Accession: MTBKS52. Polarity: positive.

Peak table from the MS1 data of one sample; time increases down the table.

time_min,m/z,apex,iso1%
3.81,154.994,1.5e1,-
3.82,111.978,1.6e1,-
3.83,130.967,5.8e1,-
3.83,110.018,1.3e1,-
3.86,579.123,7.5e1,-
3.86,1214.180,5.7e1,-
3.86,677.071,1.2e1,-
3.86,114.972,9.1e0,-
3.87,587.136,7.0e1,-
3.91,666.073,5.7e1,-
3.92,609.143,7.1e1,-
3.92,649.120,3.5e1,-
3.93,614.430,2.5e1,-
3.93,448.093,2.0e1,-
3.94,659.131,1.4e1,-
3.97,182.955,9.3e0,-
3.98,448.112,3.0e0,-
4.00,186.959,3.1e1,-
4.00,112.962,1.1e1,-
4.00,100.508,8.1e0,-
4.01,141.961,5.3e1,-
4.02,113.963,6.2e1,-
4.02,130.970,6.5e1,-
4.02,111.020,4.6e1,-
4.02,435.982,3.9e1,-
4.02,114.075,9.1e0,-
4.02,156.981,7.1e0,-
4.03,127.076,3.0e1,-
4.04,149.035,6.1e0,-
4.04,111.521,5.1e0,-
4.05,734.886,3.0e0,-
4.06,618.059,4.4e1,-
4.06,159.972,8.3e0,-
4.06,143.109,6.1e0,-
4.07,125.961,4.1e0,-
4.08,437.985,9.3e1,-
4.08,436.011,4.7e1,-
4.08,340.765,1.1e1,-
4.09,110.020,9.7e0,-
4.10,141.959,3.9e1,-
4.10,114.966,9.7e0,-
4.11,114.075,6.1e0,-
4.12,156.989,1.1e1,-
4.15,603.109,3.2e1,-
4.15,591.603,3.2e1,-
4.16,617.077,1.0e1,-
4.17,154.987,1.7e1,-
4.17,112.013,1.6e1,-
4.17,568.558,1.6e1,-
4.18,181.053,3.7e1,-
4.19,102.087,5.1e0,-
4.20,128.954,5.8e1,-
4.20,111.987,1.8e1,-
4.21,186.961,3.6e1,-
4.23,186.952,3.2e1,-
4.23,610.246,1.1e1,-
4.24,111.519,6.2e0,-
4.24,112.018,1.6e1,-
4.26,128.951,5.0e1,-
4.28,599.618,1.8e1,-
4.29,1212.313,3.0e1,-
4.29,435.250,7.1e0,-
4.30,657.088,6.1e0,-
4.30,565.148,5.6e1,-
4.30,142.977,9.1e0,-
4.32,143.101,6.1e0,-
4.33,130.968,6.5e1,-
4.34,111.020,4.1e1,-
4.35,111.978,2.3e1,-
4.35,154.989,1.1e1,-
4.36,611.154,2.6e1,-
4.36,115.963,1.2e1,-
4.37,159.963,1.1e1,-
4.38,141.962,4.1e1,-
4.38,100.509,1.1e1,-
4.38,131.966,6.5e0,-
4.39,105.032,3.1e1,-
4.39,110.017,1.1e1,-
4.41,771.204,2.8e1,-
4.41,792.565,1.2e1,-
4.42,627.460,4.6e1,-
4.42,177.057,1.8e1,-
4.43,681.115,7.2e1,-
4.43,559.050,3.4e1,-
4.43,145.932,1.3e1,-
4.45,130.964,5.0e1,-
4.46,141.965,5.1e1,-
4.46,111.517,6.3e0,-
4.47,536.206,2.2e1,-
4.48,128.952,5.6e1,-
4.48,112.955,9.1e0,-
4.49,169.977,1.8e1,-
4.49,515.216,1.1e1,-
4.49,156.956,7.7e0,-
4.52,110.026,1.1e1,-
4.52,115.961,1.1e1,-
4.52,596.158,6.1e1,-
4.53,819.253,5.1e0,-
4.54,139.989,1.6e1,-
4.54,171.993,1.4e1,-
4.56,102.086,7.1e0,-
4.57,757.212,5.5e1,-
4.58,110.016,1.3e1,-
4.59,141.961,4.9e1,-
4.60,114.969,1.3e1,-
4.60,143.963,9.1e0,-
4.60,157.040,6.7e0,-
4.61,581.129,1.3e1,-
4.62,112.966,1.3e1,-
4.64,139.042,4.1e0,-
4.65,311.128,8.3e1,-
4.66,787.198,6.2e1,-
4.66,521.173,2.6e1,-
4.66,554.215,9.1e0,-
4.67,112.018,2.6e1,-
4.68,147.044,7.6e1,-
4.68,117.931,6.1e0,-
4.68,137.989,5.1e0,-
4.68,147.048,7.0e1,-
4.68,360.158,1.7e1,-
4.69,331.146,4.7e1,-
4.69,540.233,2.5e1,-
4.70,111.021,5.6e1,-
4.71,113.966,6.8e1,-
4.72,114.971,1.5e1,-
4.72,112.956,7.4e0,-
4.73,831.234,3.3e1,-
4.74,417.224,5.1e0,-
4.75,186.962,4.9e1,-
4.75,655.177,3.0e1,-
4.78,465.222,8.1e0,-
4.79,112.015,2.0e1,-
4.79,157.997,9.8e0,-
4.79,577.133,3.1e1,-
4.79,100.508,1.2e1,-
4.79,139.021,1.0e1,-
4.80,595.154,4.7e1,-
4.84,854.132,8.7e1,-
4.84,763.180,5.2e1,-
4.84,147.045,5.1e1,-
4.84,828.629,9.4e0,-
4.85,1626.323,2.3e1,-
4.85,787.196,1.6e1,-
4.85,627.199,6.1e0,-
4.86,1565.304,4.1e1,-
4.86,430.055,6.1e0,-
4.87,413.069,3.5e1,-
4.87,110.018,1.8e1,-
4.88,785.180,2.4e1,-
4.90,178.055,7.5e0,-
4.91,657.203,2.3e1,-
4.91,625.179,2.1e1,-
4.92,463.118,2.6e1,-
4.93,115.969,2.0e1,-
4.93,587.077,7.1e0,-
4.95,435.221,6.1e0,-
4.96,141.963,6.3e1,-
4.97,157.996,8.9e0,-
4.99,163.111,2.1e0,-
5.00,569.312,9.2e1,-
5.00,145.949,1.6e1,-
5.01,510.247,1.7e1,-
5.01,703.254,4.1e0,-
5.03,128.953,7.5e1,-
5.03,186.956,4.6e1,-
5.03,661.154,1.8e1,-
5.04,331.086,3.7e1,-
5.04,111.981,2.3e1,-
5.06,110.015,1.8e1,-
5.08,100.511,1.5e1,-
5.10,139.038,7.1e0,-
5.10,145.038,6.3e0,-
5.10,102.094,5.2e0,-
5.12,159.961,1.2e1,-
5.13,113.959,5.9e1,-
5.13,787.211,3.3e1,-
5.13,172.001,1.5e1,-
5.16,128.955,7.4e1,-
5.16,158.003,7.1e0,-
5.18,110.017,2.1e1,-
5.19,128.953,7.0e1,-
5.19,186.962,5.3e1,-
5.19,112.520,5.1e0,-
5.19,536.279,4.1e0,-
5.20,130.969,7.0e1,-
5.20,112.007,3.0e1,-
5.21,115.965,2.1e1,-
5.23,105.033,1.3e1,-
5.23,111.019,7.9e1,-
5.23,129.953,5.1e0,-
5.23,114.069,4.5e0,-
5.29,588.081,8.8e1,-
5.30,492.131,8.1e1,-
5.30,876.093,9.1e0,-
5.31,100.505,1.1e1,-
5.32,114.964,6.0e0,-
5.33,200.999,7.1e0,-
5.34,112.017,2.1e1,-
5.34,139.986,1.7e1,-
5.34,133.103,2.1e1,-
